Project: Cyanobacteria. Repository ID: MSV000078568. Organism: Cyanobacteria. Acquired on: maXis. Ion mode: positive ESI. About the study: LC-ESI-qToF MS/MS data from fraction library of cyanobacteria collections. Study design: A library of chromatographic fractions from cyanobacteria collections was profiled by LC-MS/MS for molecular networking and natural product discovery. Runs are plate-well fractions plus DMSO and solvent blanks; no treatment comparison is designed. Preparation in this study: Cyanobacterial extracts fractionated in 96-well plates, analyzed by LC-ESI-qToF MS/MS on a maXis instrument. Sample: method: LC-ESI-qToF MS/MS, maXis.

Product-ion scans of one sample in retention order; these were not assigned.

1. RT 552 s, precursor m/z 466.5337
177.1284 4
187.0376 4
187.1057 4
208.1413 5
214.2615 5
242.2867 4
296.1984 4
328.2289 4
329.2068 6
337.1774 4
347.1468 5
354.2844 5
378.1856 5
402.2201 4
420.2726 5
463.2965 3
464.3737 4
466.5337 100

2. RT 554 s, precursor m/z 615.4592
138.0245 2
149.1310 2
215.1016 2
274.1248 2
295.1891 2
301.2104 2
314.2043 2
327.2286 2
339.2240 7
340.2271 2
345.2511 2
349.2306 3
383.2734 2
467.2565 2
474.8027 2
488.0562 2
490.3100 2
502.3794 2
567.3240 2
577.4389 5
582.3455 2
595.4714 2
600.9103 2
612.5634 2
613.3381 2
613.3949 3
613.4310 3
615.4604 100

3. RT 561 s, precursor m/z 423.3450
107.0876 5
161.1292 6
165.1201 5
201.1603 5
215.1775 6
221.1479 5
222.9273 7
288.9222 4
291.2092 5
294.1128 5
294.2323 5
295.1977 5
313.2025 13
331.2118 5
345.1104 5
375.2809 5
377.2256 6
388.7202 6
392.3860 5
407.4141 5
421.2256 5
421.2854 5
421.3242 4
423.3438 100

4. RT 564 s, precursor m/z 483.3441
121.0773 1
165.1712 2
166.0907 2
168.0658 3
194.0762 2
219.1367 1
221.1329 2
228.2691 2
237.0238 2
284.0726 2
309.2248 1
321.1603 2
322.3099 1
354.2433 2
357.2201 1
372.1745 1
383.2029 1
405.3316 2
434.1727 2
439.3127 2
443.2701 3
449.0577 2
453.2810 2
480.5468 11
481.2032 2
481.2922 2
481.5583 9
483.3443 100

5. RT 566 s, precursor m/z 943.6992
483.3438 100
484.3472 34
485.3466 10
486.3563 2

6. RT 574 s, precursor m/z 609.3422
225.0869 4
256.2844 3
269.9568 3
282.2307 3
312.1893 3
321.2005 3
329.1744 6
421.2428 6
422.2283 4
435.3016 4
438.1788 4
476.2603 3
479.2493 4
507.2773 5
523.2791 5
523.3083 7
525.2965 3
527.3375 4
535.3158 4
553.2800 5
565.4006 3
573.3936 3
580.3028 3
581.3093 9
582.3154 6
591.3129 3
601.8549 3
609.3432 100

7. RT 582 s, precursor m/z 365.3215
87.1098 6
95.0844 7
123.1160 7
142.0787 7
150.0389 7
151.1086 6
155.0832 7
156.0961 6
157.1003 24
158.1003 7
158.9613 11
159.1166 13
171.1354 7
183.1198 6
184.8908 7
209.1534 7
234.1888 8
235.1492 6
239.1459 8
242.7233 7
266.2049 7
269.2694 7
281.2252 6
309.2214 6
321.3067 7
348.0338 6
363.2073 8
365.3190 100

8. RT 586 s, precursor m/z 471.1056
101.0500 5
116.0551 16
118.0473 4
128.1456 4
168.0900 5
172.1142 33
173.1250 3
174.1162 4
212.8687 5
286.0340 5
288.0327 3
363.2154 4
397.1516 5
438.2721 4
467.5299 4
468.5367 13
469.5339 4
471.1047 100

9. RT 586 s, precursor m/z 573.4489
107.0877 3
147.1110 3
171.1174 3
172.1108 3
291.2462 3
299.0660 3
308.8859 3
414.7791 3
440.3078 3
473.0959 3
477.2305 3
516.3493 3
541.3240 4
554.7939 2
563.9117 4
571.4896 3
573.4490 100

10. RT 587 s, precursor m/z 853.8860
137.0187 5
153.0872 5
226.9539 12
242.9328 7
243.9358 5
261.0992 5
382.3119 5
383.3087 5
430.4573 5
430.9117 6
439.3251 6
491.1084 5
491.3466 6
492.5501 5
494.1432 5
494.5662 100
495.5710 48
496.5723 18
497.5716 8
499.9115 5
542.2783 5
573.4277 6
575.1257 5
583.8647 5
739.8113 5
787.6861 6
850.0415 4
850.6368 5

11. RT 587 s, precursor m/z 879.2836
110.0678 5
116.0609 9
172.1160 9
173.1212 6
200.9511 5
226.9506 14
244.9178 5
248.1647 5
343.2204 5
366.9117 6
403.1154 5
441.3274 5
471.1068 100
472.1042 28
473.1006 53
474.1119 10
475.0930 12
475.9009 5
476.1158 5
476.2397 5
519.4655 5
522.4410 6
522.5963 52
523.5991 15
560.8344 5
786.7982 5
834.6622 6
877.7430 5

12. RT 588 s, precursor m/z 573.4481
156.0888 6
269.1324 6
300.7237 7
301.1725 7
382.3116 7
437.1852 4
438.1469 6
475.2496 9
484.7072 6
513.6706 8
530.5009 6
533.3101 6
539.4915 7
571.4428 7
573.4487 100

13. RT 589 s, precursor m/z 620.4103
168.0744 8
197.0965 7
263.1258 6
340.3544 6
364.2173 7
365.2588 7
392.8556 8
432.2925 6
446.8468 6
484.3480 7
523.2326 5
605.5446 6
617.4408 6
617.9333 8
618.4379 6
618.8405 9
620.4099 100

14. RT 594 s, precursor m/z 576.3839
132.9833 8
158.9595 8
175.1132 8
197.1802 8
231.1257 7
249.1687 7
261.0281 8
269.9557 11
293.2839 10
298.1645 10
317.2419 9
349.1597 9
379.2471 8
439.1553 7
439.2554 9
442.8691 7
467.3423 13
508.1324 7
530.3354 8
545.3223 8
565.3960 10
566.4423 9
569.5920 9
573.3859 8
573.4523 28
573.8941 8
574.4477 15
576.3829 100

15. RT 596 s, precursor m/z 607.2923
158.9764 5
326.1555 4
431.1769 6
444.5397 4
444.9636 3
447.2341 5
460.2294 9
461.2389 5
462.2452 5
463.2515 4
470.7778 4
473.2242 6
505.2240 9
506.2320 4
508.2805 3
508.5632 4
519.2393 5
533.2546 4
534.2248 3
547.2701 30
548.2698 15
549.2758 6
562.2864 3
575.2578 9
576.8951 7
579.3083 8
592.2688 4
607.2907 100

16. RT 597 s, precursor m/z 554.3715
226.9647 11
233.1150 5
254.1382 7
265.1798 6
301.1793 5
306.9019 5
335.2726 6
341.3604 5
350.2838 5
350.3285 5
350.9994 6
352.8812 5
415.0178 5
416.8683 5
420.9791 5
439.3222 5
474.2996 4
495.7588 4
538.5162 7
539.0798 5
543.3766 6
543.8629 7
551.6008 5
551.7551 5
552.4033 7
552.5548 5
552.6021 6
554.3711 100

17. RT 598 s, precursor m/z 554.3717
165.0562 7
184.8990 9
210.1101 8
271.8688 7
282.3344 8
299.1655 7
348.3384 7
352.7878 7
386.3694 8
474.1046 7
542.3889 7
543.8732 7
551.2924 8
551.3297 7
551.6451 8
551.9092 10
552.3849 7
554.3727 100

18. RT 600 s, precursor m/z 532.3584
159.0818 9
192.0603 8
270.9868 9
276.1518 7
313.2770 8
330.2459 6
331.0369 10
342.2988 9
381.8174 9
395.2061 8
395.2377 7
396.2196 10
443.3991 9
465.2198 12
465.3361 7
466.2201 13
468.2206 7
521.3765 7
521.8492 7
529.8848 10
530.3763 15
532.3573 100

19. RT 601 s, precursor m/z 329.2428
109.1072 11
162.9000 10
196.1141 9
198.1988 10
200.8527 9
249.1593 8
257.2635 24
261.1182 9
263.1243 6
264.1275 7
285.2810 24
286.2841 15
287.2897 10
289.1539 8
303.2917 5
304.2855 9
308.9066 8
326.3401 13
327.2352 9
327.3427 18
329.2429 100

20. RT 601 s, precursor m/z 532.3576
177.1153 7
182.8882 6
188.1008 7
251.0888 8
262.8514 5
279.2029 6
285.2447 6
314.2783 7
320.6863 6
329.2451 13
330.2551 5
335.2289 6
386.3850 6
395.2298 7
395.3841 5
409.7838 5
465.2215 18
466.2115 6
498.2924 5
504.3083 6
516.5432 6
521.8705 7
522.8636 6
529.3683 5
529.4120 6
529.8763 6
530.3492 6
532.3550 100

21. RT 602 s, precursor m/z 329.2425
108.0805 6
116.9758 6
174.9763 7
201.8553 8
229.1161 5
243.9435 8
258.8014 8
267.2646 10
268.2695 13
269.1421 6
285.2832 5
286.2817 18
287.2044 7
287.2888 12
299.1552 6
304.2900 6
326.3428 17
327.1395 8
327.2569 6
327.3433 23
329.2427 100

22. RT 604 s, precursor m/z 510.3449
158.9613 4
226.9529 5
230.0981 4
240.2738 4
243.2880 5
254.1446 4
254.2842 4
270.3189 4
277.2078 4
306.8899 5
318.7965 4
341.3383 4
364.1031 4
399.7971 4
427.7934 4
439.1470 5
441.3338 5
468.8107 4
471.7960 5
492.5776 4
493.5720 5
499.8619 4
507.3298 3
507.3651 3
508.3478 5
508.5307 4
508.5782 100
510.3428 51

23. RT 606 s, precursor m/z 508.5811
167.0954 6
210.1131 7
220.9645 7
226.9542 9
255.1548 6
256.3165 6
259.0097 6
268.2972 6
269.1390 6
270.3256 5
306.8939 9
371.1651 6
374.3371 6
398.8588 5
439.1439 5
441.3326 12
442.1597 6
453.7708 7
465.3481 4
465.8208 5
491.2361 6
492.4985 6
494.5368 6
504.5787 4
506.5480 6
508.5810 100

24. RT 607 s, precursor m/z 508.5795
136.9161 7
226.9560 4
242.2834 5
256.2634 3
316.7921 4
347.2511 5
441.3332 15
442.3380 5
443.3197 4
453.7605 4
466.5299 7
489.8035 5
492.4941 5
506.5535 4
506.5801 8
508.5792 100

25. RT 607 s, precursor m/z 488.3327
173.0834 5
226.2561 5
227.9658 5
298.9214 5
354.8921 6
413.0863 7
430.9156 5
458.3083 6
477.3259 5
485.2902 5
485.3472 4
486.3275 8
486.3595 13
486.5252 4
488.3330 100

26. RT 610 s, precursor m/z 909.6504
158.9654 11
162.9737 10
174.0981 12
226.9495 32
245.9433 9
252.0674 9
283.1476 9
287.1234 10
362.9244 22
394.8341 10
411.4776 10
427.1940 8
430.9110 12
450.2481 8
488.1879 9
498.9323 9
538.7147 10
546.8525 11
566.8967 10
634.8783 18
641.3156 9
839.8903 9
845.8361 8
863.6940 9
880.0372 8
893.6575 10
905.6946 9
909.6437 100

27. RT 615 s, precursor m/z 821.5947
178.0513 8
226.9467 13
263.0930 7
294.9321 9
300.3332 8
364.9538 7
388.8413 7
430.9156 7
466.5675 7
482.2817 8
494.5562 25
495.5604 13
506.1282 7
522.5826 8
575.3580 7
587.3068 11
643.2863 22
644.2911 5
684.4608 8
750.5287 7
784.4976 7
821.5892 100

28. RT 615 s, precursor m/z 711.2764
226.9475 12
252.8830 9
262.1512 8
287.1601 7
329.2534 10
351.2525 8
354.2766 7
357.8820 8
379.1729 7
379.9135 11
442.8710 8
474.3812 8
495.3017 7
538.3953 8
561.2902 9
574.8139 10
611.2576 7
643.2847 100
644.2901 41
645.2890 16
665.2711 24
666.2721 12
667.0615 8
667.2816 10
683.2757 8
707.4995 13
708.4937 10
709.5294 8

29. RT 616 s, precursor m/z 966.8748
172.1156 6
269.9717 5
311.9183 5
320.8655 6
329.2382 5
330.2763 5
362.9149 6
414.2634 5
430.8982 5
445.1477 5
474.1189 6
494.5645 100
494.7289 5
495.2976 40
495.5697 39
496.3018 14
496.3541 5
505.2198 5
537.9337 5
643.2906 12
644.2858 10
660.2971 7
804.4010 4
869.9628 5
963.5244 6
963.5737 4
964.5247 6
966.8833 11

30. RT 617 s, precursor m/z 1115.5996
227.9593 6
313.2730 7
314.1861 7
327.1586 6
357.2310 6
430.9155 11
453.9080 7
497.4169 7
519.1649 6
543.0976 8
621.3049 54
622.3078 15
623.3092 14
624.3173 6
643.2863 100
644.2898 47
644.5345 7
645.2949 10
645.3559 9
666.2797 7
712.2744 8
760.1011 7
831.2997 8
872.1421 7
938.4037 6
974.9191 7
1027.9147 6
1115.6042 7

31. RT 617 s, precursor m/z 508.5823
90.9766 7
199.1695 7
217.1878 5
226.9519 10
270.3221 9
289.0016 10
306.8901 5
326.3100 8
413.2599 8
441.3331 4
450.4931 5
453.8069 5
465.3352 10
466.3361 5
467.2305 5
468.3584 6
468.9961 5
484.3740 6
489.8164 5
492.5613 10
493.5519 5
505.3615 6
505.4308 5
506.3529 5
506.4335 5
508.5813 100

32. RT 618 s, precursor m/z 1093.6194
158.9698 4
226.9518 8
242.9219 5
284.8079 4
345.8688 5
365.2890 4
378.8209 3
420.1832 3
471.3308 4
482.2125 4
496.3085 4
520.5860 4
560.3201 4
620.9715 4
621.3083 100
621.5241 3
621.6208 5
622.1320 4
622.3088 60
622.5491 5
622.8024 5
623.3090 18
624.3060 2
625.3154 6
643.2773 5
644.3026 3
645.3042 3
712.7516 4

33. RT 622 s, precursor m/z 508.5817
125.1050 4
166.0806 3
178.0877 7
184.8941 4
200.9967 4
226.9485 4
246.1276 4
249.1846 4
256.2942 4
257.3116 6
264.1191 4
265.1216 5
271.3180 4
293.1581 4
306.2086 4
306.8995 5
334.8174 3
335.2072 5
352.8067 4
399.2285 4
466.0055 5
489.3807 4
491.4699 6
506.3817 6
506.5281 5
506.5608 2
508.5802 100

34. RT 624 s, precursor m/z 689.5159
73.9024 7
179.1100 8
190.0849 9
226.0763 8
226.9550 30
250.1498 8
292.9363 8
305.1783 7
313.2522 7
348.1934 8
364.1447 8
393.3050 7
418.8499 9
420.8671 9
430.2626 7
434.8905 7
480.5573 9
481.5526 7
585.4567 10
634.8901 7
659.3433 7
661.2867 7
669.4702 7
671.5574 8
685.4303 11
686.5042 8
687.4371 11
689.5143 100

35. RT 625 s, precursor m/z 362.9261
158.9659 85
161.9665 7
181.1991 8
188.9314 14
222.0633 7
226.8820 10
226.9516 100
228.8830 8
250.2505 7
262.8706 7
263.1288 9
277.1447 8
286.3179 7
328.2686 8
329.2682 8
345.3728 9
347.2618 11
360.2424 20
360.3121 8
361.1505 10
361.1863 7
361.2466 5
361.3235 7

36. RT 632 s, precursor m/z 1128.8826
226.9527 21
245.0791 10
448.2690 7
451.2659 7
466.5489 9
467.5329 8
489.8994 8
502.0842 7
562.2809 6
622.3447 7
634.1476 6
635.3232 100
636.3210 49
636.4150 9
637.3236 24
638.3138 11
650.6681 7
657.2973 36
658.3072 8
659.3079 9
660.8051 8
671.2216 8
679.2897 7
696.4264 6
884.2213 7
1056.7266 6
1083.5244 6
1083.8062 7

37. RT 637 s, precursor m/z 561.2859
217.0940 6
226.9451 6
231.0956 6
291.8950 8
321.8743 6
332.9480 6
445.2356 6
446.2493 8
460.2616 6
461.2449 12
463.2254 7
474.2321 10
475.2424 9
491.2800 7
505.2556 7
506.2858 6
525.8351 6
526.3419 8
533.2537 36
534.2557 7
535.2715 6
546.2542 6
558.4420 7
559.3872 13
559.3995 10
559.5258 11
559.6090 8
561.2860 100

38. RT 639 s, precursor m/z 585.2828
158.9672 4
184.8881 4
226.9541 3
243.9404 4
254.7637 4
294.9359 4
311.9277 4
315.1927 4
331.2142 4
332.8462 5
362.9267 4
379.9102 4
448.2232 5
448.8976 4
450.2480 4
452.1378 5
459.3311 4
472.7966 4
509.4163 5
511.3093 4
555.3372 5
555.3701 4
559.8254 4
578.8013 4
582.3164 5
583.4101 3
585.2821 100

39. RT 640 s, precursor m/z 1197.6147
226.9536 25
227.9503 4
362.9323 6
408.2657 6
430.9146 7
461.3931 5
489.3314 4
522.2942 5
562.3076 5
563.3007 99
563.5512 5
564.3053 45
565.3040 22
585.2795 15
597.7618 5
606.7881 5
633.2909 5
634.8689 8
635.3198 100
636.3223 34
636.8846 5
637.3222 11
638.3044 5
657.3011 7
717.0718 5
718.4796 4
851.0992 5
1130.2444 5

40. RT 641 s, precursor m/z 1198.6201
119.0143 4
158.9638 5
226.9498 7
362.9096 5
436.0905 5
453.8869 4
457.3109 5
499.9281 5
561.3563 5
562.2861 6
563.2993 100
564.3069 45
565.3082 11
566.3078 5
585.2917 13
586.2780 7
587.3069 10
591.5204 5
601.4365 5
608.2598 5
633.4594 5
634.8807 10
635.3211 53
636.3277 34
637.3320 12
638.3314 6
640.3173 5
643.3023 6

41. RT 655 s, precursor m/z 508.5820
165.1353 1
216.9326 1
226.1930 1
226.9508 4
232.1343 1
256.3015 1
262.8932 1
270.3185 1
280.8714 1
306.8944 2
320.1767 1
338.8533 1
352.8362 1
365.2964 1
374.8875 1
389.1792 1
413.2679 1
415.8451 1
435.3596 1
441.3068 2
442.3108 1
473.7750 1
475.7916 1
505.3842 2
505.5244 1
506.3922 2
506.5597 2
508.5806 100

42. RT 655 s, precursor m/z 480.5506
155.1104 5
222.0039 4
226.9479 10
228.2587 4
230.2490 4
256.2939 4
332.8170 5
349.0109 4
380.0807 6
413.2516 4
441.2971 3
478.2441 4
478.5305 4
480.5479 100

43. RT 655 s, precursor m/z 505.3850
61.0581 23
158.9637 33
177.0861 23
184.8889 19
252.8830 43
256.3045 19
266.1723 19
268.3002 21
276.1615 19
285.3319 20
294.3141 19
320.8676 21
321.8686 15
352.9782 20
371.1512 24
372.9593 21
388.8532 18
468.2935 23
502.3416 24
502.3904 29
503.1975 18
503.3300 19
503.4352 19
503.8201 24
505.3896 100

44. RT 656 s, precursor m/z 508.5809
176.0785 1
215.2183 1
225.1317 1
226.9500 4
227.9896 1
252.8763 1
270.3230 1
271.1047 1
278.2327 2
306.8897 2
307.9138 1
336.8488 1
371.8265 1
387.7006 2
413.7861 1
414.7762 1
438.8468 1
439.1424 2
442.3100 1
443.0763 1
461.8854 2
468.3540 1
473.5283 1
476.8239 2
478.7354 2
505.3864 4
506.3844 3
508.5816 100

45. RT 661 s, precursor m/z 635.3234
45.0594 9
90.9813 13
158.9649 39
226.9504 65
265.9679 9
268.9658 10
295.0864 11
362.9257 27
365.2129 12
430.9167 51
473.2252 10
474.2259 10
505.3534 10
520.4588 9
535.2511 10
535.3018 9
561.2834 51
562.2920 14
563.2684 10
563.3043 15
564.3011 10
566.9224 14
567.8928 18
607.4558 10
632.4427 10
633.4178 15
633.4524 19
635.3171 100

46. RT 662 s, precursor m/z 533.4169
158.9645 8
184.8854 10
226.9502 32
240.2675 7
243.9341 7
259.9102 9
334.8098 8
352.8998 7
362.9226 8
363.7916 10
398.3775 8
409.9286 7
420.1055 8
430.9234 9
447.7934 10
453.7924 9
461.3037 8
471.7917 8
490.8078 8
491.0724 9
497.3020 8
497.8170 11
507.8138 8
524.3389 8
530.5461 8
531.3810 12
531.4350 12
533.4139 100

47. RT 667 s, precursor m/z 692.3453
121.0991 9
158.9636 14
179.0700 11
184.0473 10
193.0516 9
200.0522 9
236.2032 9
259.1212 12
341.1395 10
368.1853 9
388.1471 9
410.7508 9
419.1960 11
420.8787 10
447.9279 9
461.9192 9
476.2494 20
488.8032 11
556.8997 9
557.7621 9
595.8753 9
626.4876 9
643.4791 9
678.7867 9
689.5053 11
690.4985 9
690.7831 23
692.3426 100

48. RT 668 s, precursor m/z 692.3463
119.0860 15
155.1104 11
166.0907 11
216.9336 12
221.1183 10
226.9485 21
252.8737 9
259.1312 9
268.1665 8
277.1413 8
277.1778 9
284.8222 11
358.2665 9
362.9265 22
387.1519 10
390.9992 9
410.2791 8
420.8818 14
430.9071 14
445.1438 10
461.3207 9
476.2552 18
503.3072 10
556.7578 12
649.5095 17
690.5162 11
690.7770 16
692.3434 100

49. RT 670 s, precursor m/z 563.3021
61.8961 3
156.0788 3
158.9651 8
226.9495 5
294.9413 5
362.9274 11
429.1241 2
430.9128 11
433.2059 5
433.2343 5
434.1961 8
435.2568 11
436.2603 4
447.2152 6
448.2301 5
461.2357 5
462.2384 3
479.5328 2
489.2660 3
506.9846 2
507.2643 4
534.2681 3
535.2768 12
535.3000 11
536.2821 5
537.3214 2
561.2881 4
563.3021 100

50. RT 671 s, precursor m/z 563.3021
158.9647 7
226.9516 10
235.1293 2
294.9374 10
362.9250 13
430.9141 7
433.2004 4
433.2382 3
435.2096 2
435.2484 3
436.2541 3
447.2191 5
448.2254 7
461.2375 3
462.2362 4
507.2848 3
508.2756 3
534.2570 3
535.2955 7
536.2723 6
537.2736 2
549.2850 3
560.3773 2
560.4338 4
560.5272 3
561.0508 2
561.4004 5
563.3015 100

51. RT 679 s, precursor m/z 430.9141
158.9627 34
184.8954 6
226.9516 100
227.9626 14
282.2277 8
320.8683 7
362.9163 15
417.2186 7
428.3661 15
429.1391 5
429.2563 7
